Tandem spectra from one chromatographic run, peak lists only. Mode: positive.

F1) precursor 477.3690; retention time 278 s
477.3732 999
59.0630 295
417.3598 22
335.0946 15
421.2383 11
102.1268 11
394.1682 11
394.2018 11
87.1028 10
134.0876 10
137.0547 6

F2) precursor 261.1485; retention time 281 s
98.9765 999
159.0350 315
160.0361 270
99.9796 215
140.0041 179
159.9993 137
201.0608 134
158.9946 128
141.0087 127
141.0397 100
220.0509 92
200.0587 85
226.1518 52
88.1157 52

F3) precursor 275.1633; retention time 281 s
154.9782 999
256.9674 849
113.9515 654
215.0345 470
157.0176 213
98.9736 183
131.9604 179
174.0111 173
214.9647 131
188.0020 103
258.1472 103
113.9847 83
214.9988 82
215.0733 82

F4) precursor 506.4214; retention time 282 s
506.4209 999
88.1135 996
433.3875 205
123.1183 37
367.3330 25
88.0777 25
116.1430 24
326.9654 23

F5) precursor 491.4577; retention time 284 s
491.4570 999
100.1124 261
418.3705 142
101.1120 134
83.0877 27
352.3185 23
55.0576 23
473.4183 18
149.0233 17
123.1167 11
489.8924 9
88.1103 9
431.3904 9
418.4063 9

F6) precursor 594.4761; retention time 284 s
397.3822 999
184.0730 568
576.4361 304
104.1088 140
257.2268 73
577.4475 50
88.1109 47
86.1013 44
411.3893 42
147.1202 38
243.2092 37
166.0619 34
241.2000 24
60.0806 24

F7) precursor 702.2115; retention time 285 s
702.2094 999
355.0698 683
371.1010 510
429.0875 392
445.1208 375
341.0189 270
281.0490 157
667.1763 136
223.0641 128
266.9994 117
297.0840 99
207.0336 53
315.0938 40
519.1431 40

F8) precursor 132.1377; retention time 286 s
132.1392 999
86.0983 997
58.0681 150
114.1288 64
90.0937 49
72.0827 45
100.1107 40
74.0613 29
115.0861 26
115.1365 22

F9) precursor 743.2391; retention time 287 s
743.2428 999
59.0629 74
184.0688 48
391.2435 42
413.2778 36
708.5568 14
353.3537 10
282.2798 9

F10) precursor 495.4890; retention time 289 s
413.2658 999
495.4846 574
59.0636 120
373.9899 102
387.9730 50
301.1377 46
437.4049 40
102.1282 39
371.9412 36
313.9695 34
88.1166 31
327.9674 28
477.4703 27
326.9662 23

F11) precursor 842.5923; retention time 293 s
842.5898 999
184.0736 116
824.5753 102
839.9002 10
808.5732 10
783.4470 6

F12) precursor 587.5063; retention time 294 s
587.5082 999
250.1837 105
407.3123 63
250.1705 50
527.3818 37
59.0637 35
527.3718 32
504.2937 20
448.3711 19
415.2641 18
413.2604 15
197.1152 12
569.4275 10
467.3423 9

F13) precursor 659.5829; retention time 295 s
659.5824 999
102.1289 97
560.4738 31
227.1369 20
641.4922 12
415.2627 10
60.0876 9
59.0636 5

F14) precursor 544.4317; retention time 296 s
88.1115 999
509.3398 957
184.0777 691
486.3763 505
485.3061 505
527.3570 390
227.0818 371
413.2695 310
527.4436 292
509.4315 287
527.3248 234
135.0833 207
255.0428 203
224.0194 190

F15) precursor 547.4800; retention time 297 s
547.4816 999
456.3839 103
317.1187 29
487.3152 28
474.4059 25
512.3967 15
487.2852 15
529.4288 13
487.4222 13
413.2629 13
489.2536 11
157.0831 10
123.1218 9
487.1548 9

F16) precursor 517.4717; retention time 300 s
517.4713 999
444.3839 127
123.1149 23
378.3447 12
499.3665 12
378.3263 11
499.4571 10
467.3509 9
485.3745 8
515.8286 8
499.3885 6
426.3753 6
482.3909 6
403.3272 5

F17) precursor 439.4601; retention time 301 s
439.4598 999
88.1125 908
352.3580 489
422.3636 228
239.1519 150
59.0643 144
379.3164 133
352.1914 112
398.2888 102
421.2099 70
340.2290 63
83.0834 54
421.2548 53
411.3256 52

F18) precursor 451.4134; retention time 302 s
451.4094 999
352.3582 279
434.3340 194
59.0635 128
433.3923 68
410.3628 62
60.0825 30
137.0965 30
149.0280 27
391.3296 25
368.1981 24
364.2570 24
410.3775 22
102.1286 21

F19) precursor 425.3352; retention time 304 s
369.2404 999
313.1826 941
257.1160 338
369.2700 149
397.3102 110
365.2628 106
365.2790 95
88.1162 83
205.1621 79
312.2221 78
233.1578 76
57.0745 73
244.9357 69
149.0968 67

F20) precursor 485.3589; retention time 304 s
468.3681 999
425.3351 816
365.2754 801
356.2030 498
365.2615 378
219.0653 293
356.2236 249
59.0639 101

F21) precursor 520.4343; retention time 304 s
520.4380 999
88.1134 738
326.9734 180
447.2765 104
503.3322 83
460.3916 79
267.0016 70
371.1036 53
340.9837 51
414.2725 50
102.1257 40
447.3772 39
184.0745 33
100.1149 25

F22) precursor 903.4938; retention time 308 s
626.5222 999
903.4968 351
625.5189 187
886.5575 157
886.3541 22

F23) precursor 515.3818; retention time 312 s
515.3882 999
442.3794 360
59.0637 224
498.3711 104
89.1195 77
88.1105 68
497.2563 52
435.2495 49
376.3209 45
348.1552 44
125.1035 26
480.3702 26

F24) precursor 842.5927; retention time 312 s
842.5877 999
824.5793 205
184.0728 175
808.5821 130
754.4957 19
806.5773 14
641.4929 6
765.5062 6
783.5187 5

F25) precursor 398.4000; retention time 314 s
381.3772 999
398.3991 321
340.3447 238
363.3731 182
353.3584 181
88.1176 136
85.1032 134
173.0387 127
213.1855 117
241.2272 100
185.1556 99
57.0715 97
227.1960 97
139.1181 95

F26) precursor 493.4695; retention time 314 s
102.1290 999
493.4741 561
103.1322 429
308.1171 137
476.2984 121
476.2860 113
364.1786 83
364.1883 83
103.0849 61
475.4641 57
419.2465 53
88.1123 49
60.0854 40
476.4477 38

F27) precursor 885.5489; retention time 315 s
625.5184 999
885.5418 885
800.5208 100
882.7086 53
339.2928 46
809.5822 33
825.4802 32

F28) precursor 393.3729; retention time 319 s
150.0270 999
149.0245 981
151.0284 601
393.3713 215
167.0359 127
168.0380 126
169.0413 115
281.1669 90
376.2528 66
71.0878 58
280.1649 57
122.0324 52
57.0720 48
121.0310 45

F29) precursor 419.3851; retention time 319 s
149.0231 999
71.0884 262
85.1002 215
275.1669 172
167.0285 151
293.1722 133
88.1150 97
127.1554 88
279.1615 87
59.0631 60
127.1403 58
57.0697 39

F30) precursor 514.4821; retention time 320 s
514.4792 999
88.1137 622
413.2582 143
329.2015 85
413.2761 78
497.4150 70
497.3741 66
133.0985 54
479.3716 34
479.4242 34
454.3966 33
81.0703 31
69.0675 30
456.3589 22

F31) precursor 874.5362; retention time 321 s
874.5427 999
614.5238 171
691.4771 132
815.4588 126
816.5794 33
184.0711 27
622.4030 24
613.5087 18
613.5325 16
577.5367 15
622.4215 13
668.4078 12
691.5162 11
691.5416 11

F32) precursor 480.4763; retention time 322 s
88.1143 999
89.1171 296
480.4702 127
419.7408 96
450.3032 50
88.0778 49
445.3719 49
249.1566 37
90.1190 33
463.3774 25
100.1140 23
89.0567 22

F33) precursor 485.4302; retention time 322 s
59.0628 999
88.1102 105
450.4395 79

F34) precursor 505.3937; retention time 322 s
505.3968 999
59.0633 207
487.3832 101
445.3821 97
167.0697 94
487.4583 51
447.3803 49
346.3519 43
165.0949 39
167.0881 30
149.0160 28
123.1205 17
150.0239 9

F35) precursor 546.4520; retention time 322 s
100.1142 999
326.9654 476
487.2814 367
429.0899 344
529.3713 255
88.1086 156
102.1226 112
341.0024 102
341.0180 102
83.0846 76
177.1107 74
388.3628 55
55.0606 41

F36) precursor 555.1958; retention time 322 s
555.2014 999
358.0689 713
373.1055 454
374.0946 434
357.0687 424
224.0795 351
356.0750 322
343.0175 277
342.0185 237
448.1332 226
282.0487 197
432.0807 178
372.1034 165
283.0485 144

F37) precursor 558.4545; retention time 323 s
558.4467 999
88.1140 346
459.2214 133
102.1290 94
523.4605 71
523.4993 71
369.3494 60
449.4216 33
375.0800 30

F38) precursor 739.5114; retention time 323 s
739.5193 999
680.4315 152
413.2657 61
680.4611 39
184.0751 16
293.2105 15
59.0640 7
503.3125 7

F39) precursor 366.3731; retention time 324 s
366.3739 999
279.0943 693
88.1141 279
349.3492 187
201.0481 119
331.3433 56
331.3323 54
324.1597 40
349.3002 31
283.1751 29
282.1786 29
151.1483 27
181.0580 26
268.2600 24

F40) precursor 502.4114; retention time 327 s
467.4578 999
311.2857 589
467.4060 444
85.1070 426
95.0839 100
99.0840 51

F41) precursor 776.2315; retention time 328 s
776.2338 999
355.0696 433
371.1003 414
445.1208 208
429.0905 206
341.0175 203
281.0523 183
503.1057 126
741.1940 119
297.0817 88
184.0737 87
267.0004 82
519.1417 75
223.0612 72

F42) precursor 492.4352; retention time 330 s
102.1282 999
363.1738 109
475.3018 96
419.2342 79
101.1087 48
447.3492 38
100.1115 34
251.0472 33
429.3839 29
149.0224 26
307.1051 23

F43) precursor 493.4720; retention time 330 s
493.4739 999
102.1283 311
103.1315 103
420.3812 32
476.2980 31
123.1165 29
363.1762 25
420.2386 19
364.1772 15
101.1172 14
60.0851 14
491.8940 13
84.0849 12
363.1903 11

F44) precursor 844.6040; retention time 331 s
826.5971 999
184.0729 879
810.5947 544
785.4605 479
786.5996 363
661.4655 103
808.5917 103
661.4921 63
266.0016 55
716.4867 47
808.5687 42

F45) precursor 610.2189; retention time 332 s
386.9686 999
402.9681 244
431.0396 224
491.0832 134
355.0608 99
449.0572 91
417.0002 55
388.9866 53
446.9764 46
227.1945 41
449.0393 34
222.9163 32
355.0793 30
533.1447 25

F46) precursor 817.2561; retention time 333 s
817.2648 999
184.0730 641
759.5858 512
799.6190 391
730.5374 383
757.5225 297
758.4245 279
758.4662 279
758.5828 279
759.5616 191
758.5601 186
800.5423 172
799.5525 143
805.5519 115

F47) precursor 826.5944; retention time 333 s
643.4692 999
767.4610 977
808.5823 332
184.0736 139
621.4855 57
146.9810 33

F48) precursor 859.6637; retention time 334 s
859.6619 999
184.0741 113
413.2683 108
469.3296 98
283.0197 83
599.5028 41
577.5181 32
801.5940 27
801.5269 20
801.5628 17
800.5088 14
841.6425 13
801.4812 12
625.5135 11

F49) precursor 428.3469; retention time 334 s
411.4172 999
411.3977 874
88.1153 812
428.3433 637
187.0788 617
271.1520 434
271.1624 406
102.1340 394
100.1165 370
102.1264 326
345.1833 305
223.2516 245
337.3470 226
299.2015 213

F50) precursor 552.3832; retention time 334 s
552.3815 999
345.1848 427
119.0848 330
227.1092 212
535.5101 190
423.2291 162
479.2793 151
305.1532 151
361.2224 145
355.0657 104
401.2424 104
423.2507 97
281.0516 81
88.1131 62

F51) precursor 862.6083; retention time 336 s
804.5509 999
862.6027 334
184.0747 110

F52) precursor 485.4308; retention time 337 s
485.4322 999
59.0648 250
88.1105 188
227.1992 116
468.4175 100
222.8062 92
222.9210 69
249.1243 24

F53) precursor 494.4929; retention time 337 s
494.4882 999
88.1143 393
391.2886 138
103.1301 114
102.1268 107
477.4137 57
477.4588 57
477.4770 38
100.1138 35
102.1401 26
477.4924 19
453.3676 19

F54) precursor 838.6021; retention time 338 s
780.5498 999
184.0732 197
753.5187 61

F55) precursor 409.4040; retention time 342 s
149.0242 999
392.2879 765
150.0265 549
409.4004 134
167.0351 120
280.1565 111
168.0398 79
322.2124 44
113.1329 40
57.0719 35
71.0875 32
279.1558 26
392.3632 24
391.3602 24

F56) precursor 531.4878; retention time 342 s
531.4871 999
458.3956 185
392.3501 63
345.2099 41
105.0002 34
430.4087 21
123.1154 21
347.3321 15
273.1819 14
458.4297 14
529.7311 13
291.1934 8
362.3522 7
137.1351 6

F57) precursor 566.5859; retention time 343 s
549.5145 999
531.5160 745
566.5859 497
88.1161 309
548.4325 159
101.1148 137
97.1045 134
386.9693 134
109.1031 133
369.3401 98
151.1456 84
549.5536 80
369.3659 65
71.0837 43

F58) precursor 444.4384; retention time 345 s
427.3794 999
185.1179 944
427.3058 197
315.2517 190
139.1121 171
315.1835 165
297.2422 153
57.0736 59
121.1007 50
277.2272 49
427.4225 40
157.1219 36
409.4016 31
121.1102 31

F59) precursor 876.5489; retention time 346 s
876.5469 999
693.4855 169
817.4741 123
818.5638 36
599.5089 14
184.0726 12
859.6149 11
873.7234 9
858.6354 9
671.5146 6
577.5205 6

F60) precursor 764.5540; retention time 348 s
764.5540 999
579.5342 175
184.0721 127
756.5516 76
725.5828 26
623.5201 22
623.4905 19
666.4858 17
726.5430 14
744.4703 13
726.5851 11
413.2695 10
340.2845 9
86.0972 8

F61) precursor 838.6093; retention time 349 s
780.5537 999
838.6035 263
184.0728 119

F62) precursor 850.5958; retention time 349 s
850.5873 999
792.5518 557
184.0713 152
791.5110 39
667.5697 28
832.5967 22
832.5651 17
847.9030 14

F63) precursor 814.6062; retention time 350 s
756.5544 999
184.0737 146
755.4619 42
631.4696 34
780.5485 22

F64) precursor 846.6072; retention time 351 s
846.6049 999
184.0740 156
828.6110 104
812.6189 62
788.6389 22
786.5680 19
788.6076 17
759.5602 16
810.6159 11
758.5427 7
778.5280 7
843.9080 5
125.0003 5

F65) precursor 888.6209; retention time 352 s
830.5689 999
888.6180 190
184.0741 106
628.5372 94
871.3815 23

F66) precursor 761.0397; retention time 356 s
761.0362 999
184.0732 243
524.3181 118
703.5776 107
478.3317 52
597.4883 48
731.4965 41
520.5102 39
185.0774 38
682.4405 33
758.6083 33
632.9379 32
444.2180 31
502.5023 30

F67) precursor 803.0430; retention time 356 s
744.4656 999
620.4730 876
619.4707 826
743.4589 722
413.2657 160
781.5558 133
782.5667 132
184.0739 118
780.5540 93
803.0321 79
146.9821 70
598.4920 69
597.4880 60
800.9699 42

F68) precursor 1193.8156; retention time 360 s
1193.8120 999
802.5350 483
804.5507 419
803.5388 261
828.5474 170
778.5360 145
805.5526 105
829.5554 66
743.4564 63
745.4726 50
619.4707 46
779.5416 31
725.5519 29
744.4670 29

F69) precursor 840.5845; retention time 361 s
782.5706 999
840.5942 620
184.0737 156
781.4798 37
657.4861 30

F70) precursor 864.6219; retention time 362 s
806.5684 999
864.6174 273
184.0734 120

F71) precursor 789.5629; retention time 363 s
789.5668 999
648.5316 190
184.0744 117
782.5742 113
756.5591 65
600.5200 35
599.5035 35
185.0767 33
780.5204 25
730.4910 25
605.5067 22
780.5544 19
756.5312 16
478.3332 15

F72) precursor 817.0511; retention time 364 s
806.5663 999
804.5569 613
758.5751 572
805.5557 556
809.5751 386
645.4940 362
184.0722 326
817.0425 326
769.4905 191
808.5714 174
621.4969 140
810.6003 131
622.4872 127
745.4746 125

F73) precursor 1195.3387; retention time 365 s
1195.3322 999
828.5516 946
744.5530 310
806.5698 305
804.5526 295
756.5607 255
829.5552 247
807.5827 230
806.5933 200
780.5502 192
804.5738 190
806.5460 183
802.5363 178
778.5431 159

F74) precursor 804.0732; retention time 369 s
783.5734 999
184.0730 974
782.5707 642
784.5728 399
745.4773 333
621.4821 291
185.0745 100
802.0062 89
769.4828 39
780.5818 39
146.9838 38
186.0760 37
621.5189 37
781.5557 36

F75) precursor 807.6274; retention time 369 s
184.0733 999
185.0754 368
804.9949 212
125.0003 123
184.9632 51
184.8572 48
86.0982 45
497.3420 36
496.3387 34
624.5050 29
551.3325 26
166.0631 26

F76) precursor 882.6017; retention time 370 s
605.5491 999
882.6048 257
865.5808 117
184.0734 26

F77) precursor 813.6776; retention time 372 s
813.6768 999
184.0737 757
630.5183 587
478.3191 290
754.5016 251
526.3235 213
624.5131 184
628.5441 181
550.3256 168
685.9168 125
579.5618 122
479.3272 89
629.5023 87
550.3431 71

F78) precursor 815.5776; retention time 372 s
807.5716 999
806.5701 989
184.0735 202
808.5739 135

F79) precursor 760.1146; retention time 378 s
184.0733 999
185.0762 333
186.0782 83
125.0004 69
758.1456 41
757.1497 29
86.0977 27

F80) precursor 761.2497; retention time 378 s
184.0739 999
185.0767 425
186.0778 292
759.1533 53
187.0801 42
124.9998 39

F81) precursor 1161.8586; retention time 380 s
758.5713 999
759.5725 449
782.5693 300
806.5673 296
807.5755 216
808.5952 180
783.5705 174
184.0738 147
780.5486 139
781.5482 130
805.5520 76
1161.8601 67
760.5726 63
804.5505 62

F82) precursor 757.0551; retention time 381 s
184.0737 999
757.0498 151
185.0777 63
124.9968 28
86.0966 26
696.4687 20

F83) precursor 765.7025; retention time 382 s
580.5380 999
624.5081 164
579.5322 111
184.0738 28
758.5677 26

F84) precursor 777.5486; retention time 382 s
777.5424 999
502.3290 194
478.3281 154
575.5047 71
649.4211 59
758.5734 52
737.4346 35
503.3346 26
649.9289 25
184.0764 23
664.2693 22
479.3323 19
772.5140 19
637.4184 18

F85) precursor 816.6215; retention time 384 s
758.5708 999
816.6205 207
184.0742 151
808.5866 33

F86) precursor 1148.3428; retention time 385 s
780.5490 999
758.5643 938
1148.3406 304
781.5527 182
759.5707 113
721.4731 89
184.0736 65
597.4814 37
722.4771 21

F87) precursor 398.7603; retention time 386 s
319.1952 999
398.7636 246
295.1968 87
163.0150 36
86.0979 24
337.2019 22
125.0009 20

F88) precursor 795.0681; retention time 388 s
784.5876 999
184.0741 957
781.5593 609
780.5537 596
795.0681 555
758.5671 552
786.5984 530
759.5760 523
785.5870 499
782.5634 368
787.5947 281
783.5715 248
185.0777 151
647.4974 130

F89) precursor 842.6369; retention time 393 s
784.5865 999
842.6329 260
184.0739 125
783.4929 23
659.5032 21

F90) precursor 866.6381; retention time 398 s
808.5869 999
866.6359 236
184.0736 110

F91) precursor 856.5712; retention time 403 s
856.5823 999
797.5093 150
673.5184 132
769.5944 18
798.5905 18
651.5309 12
184.0732 11
798.6195 7
796.5154 6

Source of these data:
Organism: Mus musculus
Study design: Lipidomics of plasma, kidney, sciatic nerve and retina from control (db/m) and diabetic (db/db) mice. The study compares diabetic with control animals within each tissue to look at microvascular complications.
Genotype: db/m
Material: plasma
Health: control
Enos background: +/+
Project: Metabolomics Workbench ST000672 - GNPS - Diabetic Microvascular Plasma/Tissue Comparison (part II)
